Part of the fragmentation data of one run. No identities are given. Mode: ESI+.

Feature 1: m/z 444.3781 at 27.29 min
{"masses": [177.031,275.134,291.228,329.207,340.866,351.379,364.385,381.349,384.295,385.129,388.362,399.172,404.302,409.421,426.310,427.301,429.004,444.377],
 "heights": [12,10,7,8,9,8,9,19,14,11,11,28,9,11,50,8,10,100]}

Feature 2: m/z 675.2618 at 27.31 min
{"masses": [407.139,408.089],
 "heights": [100,25]}

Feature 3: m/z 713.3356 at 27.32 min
{"masses": [184.079,413.391,548.415,571.664,572.588,590.277,591.269,615.726,652.240,653.346,654.428,669.169,670.517,677.249,694.519,695.502,696.549,701.144],
 "heights": [13,13,15,30,24,13,21,33,32,100,31,19,26,18,33,94,32,26]}

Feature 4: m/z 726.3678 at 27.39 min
{"masses": [184.114,269.204,443.322,446.529,505.663,557.426,564.627,605.708,610.577,626.375,627.669,628.664,682.302,693.728,696.032,707.701,708.752,709.536],
 "heights": [6,4,5,4,4,4,5,18,3,4,100,15,11,4,7,10,8,8]}

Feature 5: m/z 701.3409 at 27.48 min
{"masses": [106.845,162.119,173.906,281.087,287.999,304.776,357.074,405.375,500.772,541.144,542.150,543.155,544.154,599.219,600.220,655.285,656.284],
 "heights": [5,4,4,5,5,4,4,5,4,11,7,18,26,28,100,10,89]}

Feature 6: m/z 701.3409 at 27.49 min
{"masses": [600.355,655.429,656.312,683.583],
 "heights": [3,20,100,6]}

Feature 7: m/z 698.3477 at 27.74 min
{"masses": [599.599,600.520,642.360,653.317,654.384,680.487,681.541],
 "heights": [16,12,10,100,3,9,4]}

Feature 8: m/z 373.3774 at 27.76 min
{"masses": [109.102,111.044,128.953,135.038,149.142,187.096,235.081,246.965,312.295,344.969,357.136],
 "heights": [9,24,11,10,6,39,7,8,6,6,100]}

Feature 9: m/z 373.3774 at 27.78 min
{"masses": [128.954,184.139,187.056,259.032,263.029,269.034,283.142,284.291,285.136,296.239,304.216,313.277,315.237,317.178,329.301,330.280,355.283,357.112],
 "heights": [8,8,63,8,9,8,16,22,9,8,16,10,19,13,15,13,100,8]}

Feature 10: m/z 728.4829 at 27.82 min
{"masses": [183.994,225.073,365.026,462.112,463.193,488.067,587.347,605.452,629.632,630.598,643.122,655.464,669.442,670.327,684.677,685.443,710.184,711.327],
 "heights": [100,5,10,4,4,4,17,27,5,10,12,7,4,7,7,35,17,17]}

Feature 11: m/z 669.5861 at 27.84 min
{"masses": [369.253,557.285,571.477,613.267,614.224,651.446],
 "heights": [13,8,5,100,14,5]}

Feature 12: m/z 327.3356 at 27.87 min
{"masses": [98.984,169.183,202.936,215.069,311.297,314.669],
 "heights": [100,28,28,62,37,30]}

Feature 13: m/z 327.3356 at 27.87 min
{"masses": [135.027,174.951,179.102,196.871,234.995,244.939,249.119,251.001,253.248,281.302,299.182,309.263,310.309,311.323],
 "heights": [4,5,5,4,3,6,9,100,8,23,3,26,8,55]}

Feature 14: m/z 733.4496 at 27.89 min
{"masses": [91.943,184.073,185.077,191.143,301.246,349.734,366.169,418.750],
 "heights": [5,100,16,12,7,7,6,5]}

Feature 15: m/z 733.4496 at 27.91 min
{"masses": [184.077,278.143,394.126,560.479,578.745,601.453,632.199,634.552,635.413,644.551,645.774,654.718,673.518,676.471,682.892,689.541,714.571,733.454],
 "heights": [28,6,12,6,10,10,14,10,9,8,12,8,8,8,6,8,6,100]}

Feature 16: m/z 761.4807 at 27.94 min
{"masses": [135.080,151.075,184.073,185.077,191.142,207.137,452.217],
 "heights": [11,25,100,12,85,24,4]}

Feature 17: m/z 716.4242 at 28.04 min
{"masses": [151.043,191.092,207.036,285.133,379.977,410.138,426.239,465.784,508.268,547.635,548.277,574.473,604.371,660.215,672.335,684.564,698.491,699.788],
 "heights": [7,9,85,9,7,100,7,5,8,10,59,6,11,38,13,5,22,5]}

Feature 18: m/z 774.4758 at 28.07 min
{"masses": [184.047,491.154,496.374,498.432,536.318,589.624,633.387,674.496,676.667,687.367,689.128,706.275,713.899,731.205,738.699,751.407,756.512,758.101],
 "heights": [9,7,8,11,5,7,19,9,21,6,7,6,8,12,15,7,100,9]}

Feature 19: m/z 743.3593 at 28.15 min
{"masses": [475.466,583.509,599.617,601.564,602.569,619.789,644.734,645.568,654.553,680.597,682.466,683.537,692.606,699.581,708.640,721.690,724.515,725.554],
 "heights": [23,18,32,85,34,23,25,64,22,36,28,19,25,40,24,22,89,100]}

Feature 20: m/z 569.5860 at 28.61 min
{"masses": [110.988,146.088,157.917,160.830,222.069,283.206,284.294,285.297,286.301,482.798],
 "heights": [4,4,4,4,4,4,52,100,56,4]}

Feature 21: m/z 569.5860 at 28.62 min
{"masses": [284.298,285.279,286.273],
 "heights": [52,100,54]}

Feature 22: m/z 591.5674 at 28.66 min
{"masses": [284.298,306.298,307.262,308.199,312.168,393.381,450.486,459.510,465.494,505.233,505.938,531.554,534.248,546.678,556.604,573.451,574.467,582.408],
 "heights": [12,11,19,15,16,13,8,9,8,13,11,7,9,8,13,100,40,21]}

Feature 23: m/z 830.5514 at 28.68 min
{"masses": [183.998,496.311,771.573,794.642,812.583,830.550],
 "heights": [15,10,4,10,100,35]}

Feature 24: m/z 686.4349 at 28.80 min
{"masses": [163.161,341.293,417.938,518.288,545.543,565.198,571.207,588.648,601.278,601.935,623.522,627.769,643.286,656.900,667.153,669.549,677.124,680.297],
 "heights": [10,14,13,10,100,10,10,14,27,36,69,26,16,19,26,20,10,12]}

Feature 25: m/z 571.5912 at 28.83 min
{"masses": [244.177,334.856,388.855,397.169,429.482,466.198,484.056,486.725,501.393,511.184,514.083,516.279,525.534,528.258,529.366,550.774,553.402,554.512],
 "heights": [20,15,17,17,24,25,47,27,14,22,20,18,14,44,13,26,100,55]}

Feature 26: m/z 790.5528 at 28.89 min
{"masses": [184.023,451.447,459.404,523.170,524.157,605.576,646.761,648.548,649.668,650.625,666.729,702.559,703.455,716.398,732.038,747.794,758.642,772.567],
 "heights": [31,25,34,32,44,28,17,36,100,19,19,21,37,21,22,35,65,75]}

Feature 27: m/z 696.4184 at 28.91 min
{"masses": [264.147,356.189,412.138,413.272,430.249,431.166,491.470,547.410,548.451,555.456,598.463,599.515,612.192,616.622,617.496,633.610,679.587,696.413],
 "heights": [7,9,22,18,41,27,19,20,37,23,24,100,10,8,23,9,19,42]}

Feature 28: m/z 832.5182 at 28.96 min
{"masses": [184.073,185.077,186.077,341.304],
 "heights": [100,14,6,22]}

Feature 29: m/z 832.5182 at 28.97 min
{"masses": [184.076,341.268,492.257,566.255,673.557,691.574,734.703,745.651,773.636,778.575,789.449,796.630,813.603,814.537,832.516],
 "heights": [9,7,4,3,4,12,5,5,5,4,4,17,7,100,28]}

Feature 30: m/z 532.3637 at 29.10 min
{"masses": [120.966,145.997,164.009,213.124,369.335,375.171,431.233,471.284,487.296,489.293],
 "heights": [3,3,3,4,10,30,26,13,8,100]}

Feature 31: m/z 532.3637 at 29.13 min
{"masses": [431.284,469.126,471.264,487.272,489.324,514.262,515.367],
 "heights": [23,4,83,100,78,24,5]}

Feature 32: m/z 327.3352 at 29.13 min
{"masses": [98.984,109.102,164.919,174.992,186.774,215.068,233.034,245.225,250.999,262.828,327.338],
 "heights": [100,4,10,33,4,7,7,6,6,4,13]}

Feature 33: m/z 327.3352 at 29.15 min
{"masses": [174.989,250.924,253.259,267.215,268.702,271.175,281.300,309.315,310.667],
 "heights": [5,100,4,8,3,5,23,21,4]}

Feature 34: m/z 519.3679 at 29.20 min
{"masses": [306.124,362.187,418.249,474.312],
 "heights": [11,100,42,6]}

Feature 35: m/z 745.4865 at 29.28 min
{"masses": [191.042,325.219,410.225,532.040,554.277,555.342,562.590,588.384,643.102,644.370,646.466,647.522,660.121,700.318,701.038,715.697,726.852,727.597],
 "heights": [67,6,22,33,16,41,5,40,8,100,7,22,5,87,5,4,9,11]}

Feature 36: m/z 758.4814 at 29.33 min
{"masses": [133.086,149.045,184.073,221.084,225.042,227.200,239.093,255.231,281.050,299.060,341.017,344.972,355.068,359.029,371.384,415.032,526.768,557.306],
 "heights": [8,22,100,9,14,57,7,64,16,34,13,10,8,20,6,8,6,6]}

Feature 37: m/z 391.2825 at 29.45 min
{"masses": [113.027,148.942,167.057,247.138,260.988,279.102,292.215,305.767,308.296,355.236,373.293,374.366,391.287],
 "heights": [29,82,8,3,19,100,3,6,3,5,25,13,48]}

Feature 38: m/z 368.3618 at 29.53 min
{"masses": [106.023,130.059,200.010,281.250,283.168,294.294,302.201,305.283,308.239,309.100,314.121,323.148,326.325,327.090,332.383,336.250,350.319,351.317],
 "heights": [6,7,11,5,6,5,5,12,31,10,6,10,10,11,7,62,100,36]}

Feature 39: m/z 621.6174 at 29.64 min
{"masses": [183.119,281.085,310.320,311.303,312.228,327.170,451.215,479.401,505.399,511.185,519.597,536.157,557.411,561.320,577.264,578.338,603.680,604.492],
 "heights": [6,7,53,100,43,6,6,8,9,6,25,13,10,11,30,21,25,8]}

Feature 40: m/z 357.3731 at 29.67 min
{"masses": [114.999,128.969,133.048,153.068,189.190,229.228,245.212,255.249,257.247,268.983,274.995,297.204,311.317,325.278,327.148,329.378,339.309,340.187],
 "heights": [29,10,9,8,15,8,56,16,7,21,9,24,15,9,8,12,100,8]}

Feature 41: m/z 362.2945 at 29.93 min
{"masses": [169.144,179.128,202.155,208.220,209.202,215.101,220.156,221.214,222.145,250.292,264.253,292.248,295.279,306.300,312.286,313.388,344.387,345.285],
 "heights": [16,17,20,22,18,18,20,32,51,16,19,22,47,25,19,33,34,100]}

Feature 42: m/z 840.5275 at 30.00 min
{"masses": [91.054,95.085,105.070,109.065,119.085,142.026,147.080,184.073,207.997,310.310,323.200,341.304,583.435,633.581,655.564,663.497,681.504,699.516],
 "heights": [3,4,4,4,3,4,5,100,14,13,3,35,5,4,3,4,10,5]}

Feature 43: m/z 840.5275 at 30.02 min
{"masses": [184.074,341.308,655.592,663.618,681.691,699.534,724.558,742.568,779.454,797.741,804.567,822.540],
 "heights": [4,6,10,6,7,11,3,5,4,3,14,100]}

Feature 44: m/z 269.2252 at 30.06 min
{"masses": [95.129,131.006,133.162,135.083,143.090,145.086,147.100,159.133,171.173,173.180,175.164,185.113,187.217,199.129,201.145,213.187,227.221,251.167],
 "heights": [12,19,20,10,9,11,37,19,27,21,14,100,16,66,42,65,28,45]}

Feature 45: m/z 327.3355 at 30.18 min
{"masses": [95.085,98.984,109.101,133.084,137.023,139.886,152.063,153.069,154.806,164.919,174.992,208.093,215.070,229.100,233.035,251.047,309.255,312.193],
 "heights": [7,100,4,5,4,3,4,11,3,7,16,3,7,7,20,5,4,3]}

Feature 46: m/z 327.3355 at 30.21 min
{"masses": [104.971,215.081,225.260,227.272,271.166,272.998,284.869,295.041],
 "heights": [24,38,40,54,54,39,100,37]}

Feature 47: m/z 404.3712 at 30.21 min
{"masses": [128.954,137.018,138.021,329.242,330.245,369.317],
 "heights": [4,28,3,16,100,3]}

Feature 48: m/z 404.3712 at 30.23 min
{"masses": [136.887,137.962,321.229,329.239,330.179,341.184,386.182,387.288],
 "heights": [18,3,3,16,100,6,13,11]}

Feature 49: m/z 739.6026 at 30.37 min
{"masses": [357.199,381.361,498.749,501.303,606.742,614.702,616.563,641.493,654.088,677.557,680.865,681.542,703.664,707.277,721.452,722.572,730.451,739.593],
 "heights": [6,10,10,10,12,8,7,11,8,9,8,15,8,12,23,14,9,100]}

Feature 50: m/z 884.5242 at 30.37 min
{"masses": [184.073,341.303,421.197,797.504],
 "heights": [100,17,4,32]}

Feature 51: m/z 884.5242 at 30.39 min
{"masses": [341.339,421.222,508.463,552.305,600.318,624.524,681.650,699.626,779.545,797.491,823.515,825.620,841.609,848.644,852.457,866.627,867.684,884.533],
 "heights": [5,7,4,4,9,8,6,29,5,75,5,7,5,16,13,98,10,100]}

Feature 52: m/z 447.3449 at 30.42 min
{"masses": [99.128,141.100,149.026,166.959,279.181,289.046,293.206,307.126,335.223,341.101,372.868,387.235,389.214,391.114,403.433,429.269,430.220,431.186],
 "heights": [5,23,13,9,5,52,7,15,40,6,5,6,5,11,5,100,9,19]}

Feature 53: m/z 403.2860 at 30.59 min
{"masses": [170.088,198.132,200.209,206.031,264.239,320.184,329.211,366.307,384.431,385.395,386.293],
 "heights": [11,4,4,23,5,54,7,6,8,6,100]}

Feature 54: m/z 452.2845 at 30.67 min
{"masses": [318.692,324.216,340.202,367.190,380.270,389.382,392.303,394.279,398.654,404.683,406.326,407.305,411.315,416.389,417.383,433.244,434.500,435.475],
 "heights": [4,8,6,7,10,6,19,9,7,9,14,100,5,5,7,8,76,38]}

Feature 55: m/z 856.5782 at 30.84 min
{"masses": [184.072,341.386,516.357,572.304,660.440,715.724,756.401,769.493,770.421,795.528,797.586,813.659,820.645,838.559,839.247,856.568],
 "heights": [17,3,4,6,4,11,3,34,4,3,5,6,19,100,6,45]}

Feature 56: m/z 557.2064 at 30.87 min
{"masses": [183.103,339.950,540.090],
 "heights": [11,11,100]}

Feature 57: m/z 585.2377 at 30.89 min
{"masses": [340.150,341.321,418.768,453.165,457.515,521.409,522.506,523.382,525.311,526.385,527.355,539.451,540.534,541.366,566.565,567.446,568.444,576.664],
 "heights": [8,11,12,9,13,100,71,15,10,12,9,31,33,8,11,46,43,89]}

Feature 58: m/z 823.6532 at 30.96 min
{"masses": [184.021,185.009,423.315,525.110,558.234,682.522,725.626,726.465,736.415,738.267,762.456,763.706,764.528,765.462,767.400,780.530,787.702,805.532],
 "heights": [100,13,27,10,11,52,22,12,12,28,17,12,15,21,13,12,12,89]}

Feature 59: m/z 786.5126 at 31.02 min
{"masses": [100.003,133.896,167.861,184.073,184.891,258.856,288.724,328.836,588.919,645.416,645.497,648.856],
 "heights": [6,6,7,100,6,8,6,7,7,16,9,7]}

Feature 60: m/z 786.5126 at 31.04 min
{"masses": [341.295,431.374,433.443,473.441,502.350,562.361,564.375,601.549,613.243,645.476,688.874,698.747,699.414,700.760,712.563,743.466,768.672,769.497],
 "heights": [9,10,43,13,13,10,18,17,11,54,28,10,19,9,9,100,28,15]}

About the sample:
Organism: Mus musculus
MS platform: LTQ Orbitrap Velos
Study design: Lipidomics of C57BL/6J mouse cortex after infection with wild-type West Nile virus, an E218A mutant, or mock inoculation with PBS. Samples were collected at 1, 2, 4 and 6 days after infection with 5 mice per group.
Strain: C57BL/6J
Method: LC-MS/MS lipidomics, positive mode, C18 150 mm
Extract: MPLEx chloroform/methanol, lipid phase
Material: brain cortex
Treatment: West Nile virus E218A mutant
Time: 2 days
Data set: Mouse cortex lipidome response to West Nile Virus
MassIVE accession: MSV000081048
